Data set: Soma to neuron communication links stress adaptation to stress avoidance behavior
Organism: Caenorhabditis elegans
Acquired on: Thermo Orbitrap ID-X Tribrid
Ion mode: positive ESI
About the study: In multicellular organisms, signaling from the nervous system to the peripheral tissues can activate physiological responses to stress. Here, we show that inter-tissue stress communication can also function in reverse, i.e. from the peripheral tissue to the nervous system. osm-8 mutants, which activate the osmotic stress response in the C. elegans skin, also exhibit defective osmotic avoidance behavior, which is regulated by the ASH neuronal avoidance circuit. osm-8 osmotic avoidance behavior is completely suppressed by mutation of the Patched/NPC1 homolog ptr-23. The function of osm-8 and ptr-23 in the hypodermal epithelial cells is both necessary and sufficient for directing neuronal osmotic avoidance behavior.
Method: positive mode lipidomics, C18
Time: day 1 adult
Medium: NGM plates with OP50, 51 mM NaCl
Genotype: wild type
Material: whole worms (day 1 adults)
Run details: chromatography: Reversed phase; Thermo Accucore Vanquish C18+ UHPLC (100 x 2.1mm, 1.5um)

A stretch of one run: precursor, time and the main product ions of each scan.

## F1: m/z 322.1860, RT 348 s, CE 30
53.015:100 70.874:97 77.724:99

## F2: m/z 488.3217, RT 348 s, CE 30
59.061:62 62.968:33 73.011:30 76.006:36 88.112:100 225.863:31 350.026:36

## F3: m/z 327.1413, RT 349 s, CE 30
58.267:93 58.713:94 65.752:100 87.811:88 92.091:94

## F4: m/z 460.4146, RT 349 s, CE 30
59.060:80 88.112:70 119.086:100 268.134:45 329.856:37

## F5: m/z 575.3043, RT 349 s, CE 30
102.127:100 103.131:15 134.900:14 463.178:25

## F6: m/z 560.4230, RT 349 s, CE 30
60.812:3 88.112:100 94.152:2 102.128:3

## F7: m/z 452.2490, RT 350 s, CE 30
54.869:76 68.383:71 88.112:100 94.145:77 156.605:83

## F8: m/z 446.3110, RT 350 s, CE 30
88.112:100 98.926:24 102.128:37 162.887:23

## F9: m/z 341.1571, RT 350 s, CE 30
57.000:52 88.112:100 123.080:69 209.077:66 254.823:62

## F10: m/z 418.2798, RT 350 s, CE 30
59.060:61 88.112:100 97.065:44 100.925:30 119.859:32 123.080:36 144.922:29 169.085:40 364.139:41

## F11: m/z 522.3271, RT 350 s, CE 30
88.112:100 149.059:33 405.560:28

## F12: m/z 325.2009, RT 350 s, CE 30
53.126:100 62.630:90 63.836:89 114.265:84 117.553:93 154.882:82 194.894:87

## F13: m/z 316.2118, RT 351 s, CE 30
88.112:95 102.091:72 111.044:92 211.091:45 247.002:49 278.908:45 316.214:100

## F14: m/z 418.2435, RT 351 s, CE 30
59.061:32 88.112:100 121.102:31 173.841:29 350.420:31 361.194:37 362.196:58

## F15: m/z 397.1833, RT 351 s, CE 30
71.925:100 114.130:90 124.142:99 244.131:96 338.812:98

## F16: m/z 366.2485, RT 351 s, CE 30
50.529:97 62.124:100 226.892:100

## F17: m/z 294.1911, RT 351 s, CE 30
62.998:85 114.751:94 177.946:100 198.607:95

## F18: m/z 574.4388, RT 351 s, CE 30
88.112:5 97.065:5 102.127:100 249.352:5

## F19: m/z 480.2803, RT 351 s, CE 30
59.060:51 88.112:100 97.065:43 113.060:43

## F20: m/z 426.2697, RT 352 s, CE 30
84.898:30 88.112:75 216.975:36 281.147:28 286.311:92 326.342:100

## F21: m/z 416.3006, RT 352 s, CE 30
59.060:39 88.112:100 119.086:38 123.043:36 128.897:35 147.136:34 361.194:35 414.142:31

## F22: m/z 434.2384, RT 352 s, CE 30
59.060:40 74.096:40 84.073:37 88.112:100 200.812:38

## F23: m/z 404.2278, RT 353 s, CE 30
88.112:100 223.825:36 239.955:32 245.861:37 267.026:38 335.245:36 353.786:39

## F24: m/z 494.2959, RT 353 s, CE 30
59.060:93 74.066:85 88.113:100 101.059:93 364.193:75 466.987:87

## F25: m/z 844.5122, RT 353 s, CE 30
104.891:6 119.086:7 184.073:100 484.193:10 643.471:9 661.483:25

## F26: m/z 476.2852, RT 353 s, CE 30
59.061:100 67.974:60 76.960:66 88.112:98 169.085:61 215.207:66 293.019:82

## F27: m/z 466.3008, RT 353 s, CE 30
88.112:100 121.096:66

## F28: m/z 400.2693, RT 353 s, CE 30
88.112:100 89.377:40 102.128:56 128.043:32 322.644:34

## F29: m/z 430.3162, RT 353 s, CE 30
55.335:20 85.387:23 88.112:100 136.892:22 144.734:25 178.621:21 194.317:19 350.995:22

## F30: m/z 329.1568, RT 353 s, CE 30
53.240:71 130.603:70 255.119:100 329.155:98

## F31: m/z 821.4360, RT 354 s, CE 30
86.097:7 104.107:5 146.982:8 158.106:4 184.073:100 185.077:5 637.484:12 638.487:11 639.428:4 665.451:5

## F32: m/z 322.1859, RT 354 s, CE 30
71.496:100 75.680:88 79.684:89 89.341:88 158.750:94 174.987:81 186.341:78 306.807:89

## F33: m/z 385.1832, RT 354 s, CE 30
70.899:42 88.112:100 97.064:76 123.042:50 152.037:39

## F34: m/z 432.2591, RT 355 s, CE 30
59.060:36 59.695:20 74.096:21 88.112:100 162.537:21

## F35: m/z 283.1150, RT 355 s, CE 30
64.030:72 231.902:100 239.827:94

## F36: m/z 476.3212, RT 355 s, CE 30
51.950:52 59.060:100 60.078:52 88.112:65 99.044:62 123.081:73 265.096:55

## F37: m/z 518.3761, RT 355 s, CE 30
59.060:69 66.989:44 88.112:69 102.128:63 118.855:38 310.163:40 361.191:100 417.254:73 473.318:54

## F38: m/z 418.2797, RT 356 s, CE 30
59.060:32 74.097:34 88.112:100 326.975:42

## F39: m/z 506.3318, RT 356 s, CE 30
88.112:100 97.064:30 111.080:27 183.103:29 273.716:27

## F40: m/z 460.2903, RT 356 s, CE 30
59.060:85 88.006:53 88.112:91 102.127:96 119.085:100 159.065:49 299.038:66 377.423:56

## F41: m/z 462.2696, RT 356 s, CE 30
88.112:100 102.128:78 170.015:50 396.996:60 438.321:57

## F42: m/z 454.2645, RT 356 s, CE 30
50.789:95 54.392:88 86.021:100 105.592:85 115.732:91 265.615:95 340.721:91

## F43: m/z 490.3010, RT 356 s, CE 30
88.112:100 97.065:33 223.262:34 378.189:42

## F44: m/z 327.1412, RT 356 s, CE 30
62.533:94 76.625:89 159.639:100 314.778:94

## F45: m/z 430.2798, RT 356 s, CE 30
65.929:30 88.112:100 115.340:32 125.448:26 146.056:37

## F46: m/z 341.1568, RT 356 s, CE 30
51.017:52 86.883:56 222.000:54 335.838:54 341.156:100

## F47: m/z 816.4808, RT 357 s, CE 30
86.096:3 184.073:100 185.076:5 186.078:4

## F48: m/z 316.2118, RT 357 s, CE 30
61.895:48 74.096:47 88.112:100 159.178:50 316.216:70

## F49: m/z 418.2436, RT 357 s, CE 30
73.933:49 88.112:100 99.043:64 102.128:72 186.025:47 239.889:47

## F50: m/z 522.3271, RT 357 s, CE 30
76.954:58 88.112:100 97.065:93 123.081:71 415.725:67

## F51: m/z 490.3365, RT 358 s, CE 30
88.112:100 95.086:39 313.694:31 378.190:94

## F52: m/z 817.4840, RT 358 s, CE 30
86.096:6 125.000:2 184.073:100 185.077:11 186.078:2

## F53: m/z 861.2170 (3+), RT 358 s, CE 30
184.073:13 202.107:24 216.123:32 284.186:10 285.182:15 298.202:11 485.285:12 533.334:12 790.185:10 861.221:100

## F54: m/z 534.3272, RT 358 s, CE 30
59.060:92 76.901:41 377.186:100 489.315:57

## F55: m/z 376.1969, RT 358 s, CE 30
88.112:100 97.065:56 113.059:69 120.088:61 123.081:70

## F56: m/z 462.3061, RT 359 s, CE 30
88.112:100 125.908:30 142.151:32 416.216:31

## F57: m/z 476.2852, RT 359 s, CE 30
73.926:33 88.112:34 102.128:41 117.130:38 347.177:100 403.243:49

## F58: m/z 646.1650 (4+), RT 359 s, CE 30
189.691:22 202.108:70 216.124:30 334.733:23 485.289:39 585.379:24 593.140:39 646.168:100 868.185:23 2195.194:29

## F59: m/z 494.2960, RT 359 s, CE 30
53.084:87 57.142:100 69.604:90 137.020:80 195.911:93

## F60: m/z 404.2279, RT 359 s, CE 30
53.110:47 88.112:100 97.316:52 108.170:47 232.580:50 342.511:42 391.113:47
